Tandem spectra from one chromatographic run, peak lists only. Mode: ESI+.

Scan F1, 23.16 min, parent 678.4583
m/e           Intensity [%]
678.4593      100
676.4941      8
309.2779      3
676.4447      2
676.9473      2
307.2640      2
612.4196      1
310.2825      1

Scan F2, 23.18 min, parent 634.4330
m/e           Intensity [%]
634.4329      100
632.4854      24
348.2513      3
309.2784      2
307.2634      1
310.2820      1
349.2542      1
632.9213      1
632.4155      1
308.2671      1

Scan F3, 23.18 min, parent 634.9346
m/e           Intensity [%]
634.9341      100
633.4252      44
632.4849      23
348.2507      4
309.2783      3
307.2633      2
349.2542      1
310.2828      1

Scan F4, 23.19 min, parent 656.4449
m/e           Intensity [%]
656.4453      100
370.2324      7
654.4654      5
309.2785      2
371.2370      2
120.0028      1
307.2630      1
654.9344      1
654.4338      1
310.2829      1

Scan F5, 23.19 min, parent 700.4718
m/e           Intensity [%]
700.4720      100
698.4615      3
309.2782      3
698.9607      2
634.4337      1
307.2633      1
633.4254      1
634.9359      1

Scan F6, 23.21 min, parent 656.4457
m/e           Intensity [%]
656.4460      100
370.2329      5
654.4658      2
309.2785      2
120.0036      2
307.2633      1
371.2365      1
654.4260      1
654.9325      1
310.2817      1

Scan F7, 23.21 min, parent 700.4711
m/e           Intensity [%]
700.4725      100
309.2782      2
698.4761      2
307.2638      2
698.9603      2
634.4324      1

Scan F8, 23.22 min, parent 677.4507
m/e           Intensity [%]
677.4519      100
675.4906      12
309.2790      6
307.2632      3
323.2583      1
643.4380      1
310.2839      1
95.0858       1

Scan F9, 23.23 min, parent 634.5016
m/e           Intensity [%]
634.5011      100
348.2517      8
632.4858      4
309.2791      3
349.2555      1
307.2645      1
310.2834      1
632.4451      1
309.2401      1
95.0861       1

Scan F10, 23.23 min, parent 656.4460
m/e           Intensity [%]
656.4460      100
370.2329      5
309.2784      2
307.2639      2
371.2361      1
120.0034      1
654.4668      1
654.9323      1
310.2816      1

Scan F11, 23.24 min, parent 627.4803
m/e           Intensity [%]
627.4808      100
625.4385      22
625.9410      20
326.2699      6
344.2802      2

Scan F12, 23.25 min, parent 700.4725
m/e           Intensity [%]
700.4730      100
309.2794      3
698.4761      2
307.2640      2
698.9591      1
698.5283      1
665.4549      1
310.2824      1
634.4349      1

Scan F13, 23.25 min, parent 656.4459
m/e           Intensity [%]
656.4462      100
370.2326      5
309.2793      3
307.2641      2
120.0029      1
371.2371      1
654.4651      1
308.2677      1
310.2829      1
81.0696       1

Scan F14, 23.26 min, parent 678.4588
m/e           Intensity [%]
678.4591      100
309.2785      2
307.2635      2
676.4924      1
676.4417      1
310.2821      1
676.9459      1
308.2674      1

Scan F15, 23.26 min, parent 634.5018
m/e           Intensity [%]
634.5012      100
348.2511      8
632.4863      3
349.2544      2
309.2793      2
307.2641      1
632.9485      1
632.4460      1

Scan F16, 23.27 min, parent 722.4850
m/e           Intensity [%]
722.4850      100
656.4824      15
370.2327      8
657.4857      4
309.2787      2
720.4692      2
720.9761      2
307.2628      2
656.9457      2
120.0027      1
654.4700      1
371.2344      1

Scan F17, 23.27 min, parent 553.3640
m/e           Intensity [%]
553.3630      100
339.3253      2

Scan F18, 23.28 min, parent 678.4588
m/e           Intensity [%]
678.4590      100
309.2794      3
307.2642      2
676.4949      1
310.2828      1
308.2668      1
676.9442      1

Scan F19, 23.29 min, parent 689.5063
m/e           Intensity [%]
689.5067      100
687.4638      39
687.9659      34
656.4453      16
656.9473      12
686.9573      9
655.4381      7
687.5341      6
655.9426      4
657.4476      4
647.4415      3
435.2830      3
602.4746      3

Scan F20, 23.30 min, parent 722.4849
m/e           Intensity [%]
722.4840      100
656.4811      4
309.2788      3
720.4719      2
720.9703      2
370.2343      2
307.2624      2
656.4470      2
657.4826      1
310.2789      1

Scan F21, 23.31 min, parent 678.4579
m/e           Intensity [%]
678.4592      100
309.2789      3
307.2635      2
676.4940      1
310.2827      1
676.4465      1
308.2665      1

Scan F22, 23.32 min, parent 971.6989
m/e           Intensity [%]
971.6998      100
689.4443      1
309.2797      1
969.6736      1

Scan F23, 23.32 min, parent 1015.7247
m/e           Intensity [%]
1015.7250     100
733.4689      1
309.2786      1
815.5480      1
805.4913      1
734.4748      1

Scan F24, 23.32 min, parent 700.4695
m/e           Intensity [%]
700.4721      100
309.2789      3
698.5246      2
307.2624      2
698.9639      1
698.4628      1
308.2657      1
310.2810      1

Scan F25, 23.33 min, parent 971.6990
m/e           Intensity [%]
971.6992      100
689.4432      1
309.2793      1
771.5197      1
761.4663      1

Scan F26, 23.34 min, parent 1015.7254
m/e           Intensity [%]
1015.7261     100
733.4691      1
815.5486      1
734.4743      1
309.2792      1

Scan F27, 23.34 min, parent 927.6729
m/e           Intensity [%]
927.6730      100
645.4155      1

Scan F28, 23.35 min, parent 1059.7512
m/e           Intensity [%]
1059.7521     100
777.4964      3
859.5737      2
778.4998      1
860.5773      1
849.5197      1
309.2785      1

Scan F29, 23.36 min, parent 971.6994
m/e           Intensity [%]
971.6987      100
689.4420      1
771.5229      1

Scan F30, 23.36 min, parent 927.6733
m/e           Intensity [%]
927.6736      100
645.4171      1

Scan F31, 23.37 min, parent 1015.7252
m/e           Intensity [%]
1015.7263     100
733.4697      1
815.5485      1
734.4742      1
805.4908      1
309.2787      1

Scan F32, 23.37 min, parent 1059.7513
m/e           Intensity [%]
1059.7528     100
777.4959      3
859.5729      2
860.5791      1
778.5010      1
849.5192      1
577.3203      1

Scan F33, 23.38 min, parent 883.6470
m/e           Intensity [%]
883.6484      100
601.3918      1

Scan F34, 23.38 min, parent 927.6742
m/e           Intensity [%]
927.6740      100
645.4173      1

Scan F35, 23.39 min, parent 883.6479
m/e           Intensity [%]
883.6478      100

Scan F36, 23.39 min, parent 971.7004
m/e           Intensity [%]
971.7004      100
689.4443      1
771.5230      1
761.4645      1

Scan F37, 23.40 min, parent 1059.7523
m/e           Intensity [%]
1059.7524     100
777.4966      3
859.5762      2
778.4998      1
860.5824      1
849.5150      1
577.3189      1
227.2008      1

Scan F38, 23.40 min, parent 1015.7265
m/e           Intensity [%]
1015.7261     100
733.4684      1
815.5479      1
805.4897      1
734.4719      1
227.2000      1

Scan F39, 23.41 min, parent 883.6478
m/e           Intensity [%]
883.6486      100

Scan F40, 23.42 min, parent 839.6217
m/e           Intensity [%]
839.6219      100

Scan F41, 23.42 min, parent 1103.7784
m/e           Intensity [%]
1103.7773     100
821.5215      5
903.6003      4
822.5262      2
904.5997      2
893.5442      1
227.2007      1
907.5594      1
621.3452      1
894.5485      1
823.5245      1

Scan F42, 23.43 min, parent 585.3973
m/e           Intensity [%]
585.3979      100
227.2002      1
309.2781      1

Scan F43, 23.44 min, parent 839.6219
m/e           Intensity [%]
839.6220      100

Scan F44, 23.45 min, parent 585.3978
m/e           Intensity [%]
585.3976      100
227.2013      2
309.2789      1

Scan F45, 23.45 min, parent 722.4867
m/e           Intensity [%]
722.4857      100
309.2781      2
307.2639      2
720.5219      1
720.4719      1
310.2830      1
308.2672      1

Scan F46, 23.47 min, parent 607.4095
m/e           Intensity [%]
607.4104      100
227.2005      2
605.4232      2
309.2792      1
228.2031      1

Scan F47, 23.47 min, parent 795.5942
m/e           Intensity [%]
795.5946      100
795.5389      1

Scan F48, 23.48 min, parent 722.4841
m/e           Intensity [%]
722.4862      100
309.2787      3
307.2635      2
310.2824      1
67.0539       1

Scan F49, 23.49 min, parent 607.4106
m/e           Intensity [%]
607.4099      100
227.2004      2
309.2793      1
605.4224      1

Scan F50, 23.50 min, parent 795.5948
m/e           Intensity [%]
795.5942      100

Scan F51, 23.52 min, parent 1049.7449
m/e           Intensity [%]
1049.7446     100
769.5051      3
1047.7280     1
770.5117      1

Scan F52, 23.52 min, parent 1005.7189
m/e           Intensity [%]
1005.7195     100
725.4835      1
1003.7060     1

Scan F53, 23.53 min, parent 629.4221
m/e           Intensity [%]
629.4223      100
227.2011      3
309.2789      2
627.5169      1

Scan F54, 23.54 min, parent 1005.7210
m/e           Intensity [%]
1005.7195     100
725.4764      1
1003.7073     1

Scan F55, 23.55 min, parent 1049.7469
m/e           Intensity [%]
1049.7460     100
769.5056      3
841.5231      1
770.5073      1
1047.7302     1

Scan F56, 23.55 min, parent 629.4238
m/e           Intensity [%]
629.4231      100
227.2003      2
309.2787      1
627.5141      1
228.2050      1

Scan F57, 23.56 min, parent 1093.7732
m/e           Intensity [%]
1093.7717     100
813.5316      5
814.5366      2
885.5557      2
1091.7585     1

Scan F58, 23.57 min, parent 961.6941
m/e           Intensity [%]
961.6945      100
959.6813      1
681.4492      1

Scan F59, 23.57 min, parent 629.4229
m/e           Intensity [%]
629.4236      100
227.2005      2
561.4494      2
309.2799      1
627.5153      1

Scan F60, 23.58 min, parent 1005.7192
m/e           Intensity [%]
1005.7202     100
725.4781      1
1003.7061     1
797.5036      1
309.2768      1

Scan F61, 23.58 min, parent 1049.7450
m/e           Intensity [%]
1049.7466     100
769.5065      2
770.5114      1
1047.7356     1
309.2791      1
841.5291      1

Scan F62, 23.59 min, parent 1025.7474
m/e           Intensity [%]
1025.7476     100
1023.7317     13
727.4971      1
743.4928      1
283.2640      1

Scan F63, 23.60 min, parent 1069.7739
m/e           Intensity [%]
1069.7726     100
1067.7563     10
771.5222      2
787.5168      2
772.5268      1
788.5191      1
283.2636      1
859.5393      1

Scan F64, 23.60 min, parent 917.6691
m/e           Intensity [%]
917.6690      100
915.6586      1

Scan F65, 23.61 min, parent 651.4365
m/e           Intensity [%]
651.4370      100
308.2591      4
649.4500      3
227.2010      3
309.2792      2
395.2934      1
326.2693      1
280.2652      1
106.0498      1

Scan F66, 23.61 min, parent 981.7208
m/e           Intensity [%]
981.7204      100
979.7042      15

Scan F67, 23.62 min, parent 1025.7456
m/e           Intensity [%]
1025.7467     100
1023.7306     10
727.4929      1
743.4922      1
283.2645      1
744.4932      1
309.2799      1

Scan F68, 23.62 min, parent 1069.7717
m/e           Intensity [%]
1069.7733     100
1067.7563     9
771.5244      2
787.5168      2
788.5194      1
772.5278      1
283.2641      1
789.5273      1
859.5369      1

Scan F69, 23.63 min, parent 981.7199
m/e           Intensity [%]
981.7206      100
979.7054      12
699.4633      1
283.2636      1
309.2782      1

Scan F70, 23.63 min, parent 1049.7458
m/e           Intensity [%]
1049.7476     100
771.5225      1
767.4922      1
768.4954      1
839.5109      1
309.2802      1
772.5237      1

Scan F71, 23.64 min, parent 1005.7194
m/e           Intensity [%]
1005.7211     100
309.2788      1
727.4957      1
723.4620      1

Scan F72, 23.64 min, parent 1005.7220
m/e           Intensity [%]
1005.7221     100
309.2790      1

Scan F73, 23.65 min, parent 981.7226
m/e           Intensity [%]
981.7217      100
979.7069      14
699.4650      1
683.4722      1
309.2803      1

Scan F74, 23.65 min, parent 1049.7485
m/e           Intensity [%]
1049.7500     100
767.4955      1
771.5255      1
772.5291      1
309.2794      1
768.4991      1

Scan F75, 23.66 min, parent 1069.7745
m/e           Intensity [%]
1069.7750     100
1067.7595     12
771.5212      2
787.5185      2
772.5267      1
788.5235      1
859.5432      1
309.2793      1
489.2682      1
1066.8018     1

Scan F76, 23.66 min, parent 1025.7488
m/e           Intensity [%]
1025.7483     100
1023.7327     15
743.4907      1
727.4992      1
728.4993      1
1022.7853     1

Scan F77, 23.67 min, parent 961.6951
m/e           Intensity [%]
961.6956      100

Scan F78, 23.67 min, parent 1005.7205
m/e           Intensity [%]
1005.7221     100
723.4636      1

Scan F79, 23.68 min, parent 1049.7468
m/e           Intensity [%]
1049.7462     100
767.4910      1
771.5217      1
768.4925      1
309.2788      1

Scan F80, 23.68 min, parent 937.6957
m/e           Intensity [%]
937.6955      100
935.6801      18

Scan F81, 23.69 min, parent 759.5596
m/e           Intensity [%]
759.5604      100
757.5251      1

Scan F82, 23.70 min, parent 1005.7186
m/e           Intensity [%]
1005.7197     100
723.4630      1

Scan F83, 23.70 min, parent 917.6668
m/e           Intensity [%]
917.6672      100

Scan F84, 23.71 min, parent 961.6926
m/e           Intensity [%]
961.6935      100

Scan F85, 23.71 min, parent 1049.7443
m/e           Intensity [%]
1049.7458     100
771.5208      1
767.4896      1
843.5452      1
772.5254      1
768.4949      1
839.5098      1

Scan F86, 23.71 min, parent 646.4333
m/e           Intensity [%]
646.4335      100
612.4196      2
307.2634      2
227.2018      2
612.9224      2
309.2793      1
613.4191      1

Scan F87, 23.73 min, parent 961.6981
m/e           Intensity [%]
961.6923      100

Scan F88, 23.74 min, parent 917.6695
m/e           Intensity [%]
917.6664      100

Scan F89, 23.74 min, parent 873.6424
m/e           Intensity [%]
873.6400      100
873.1121      26
872.6107      23
874.1151      5

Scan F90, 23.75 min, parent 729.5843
m/e           Intensity [%]
729.5844      100
686.4385      3
687.4428      1

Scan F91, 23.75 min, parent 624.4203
m/e           Intensity [%]
624.4196      100
621.9263      3
622.4272      2
622.0292      1
309.2777      1

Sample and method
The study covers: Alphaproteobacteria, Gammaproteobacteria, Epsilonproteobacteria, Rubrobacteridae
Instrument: maXis
Sample: material: bacterial cells; method: C18 reversed phase, positive ESI, maXis QToF; extract: acetone extract of biomass
Title: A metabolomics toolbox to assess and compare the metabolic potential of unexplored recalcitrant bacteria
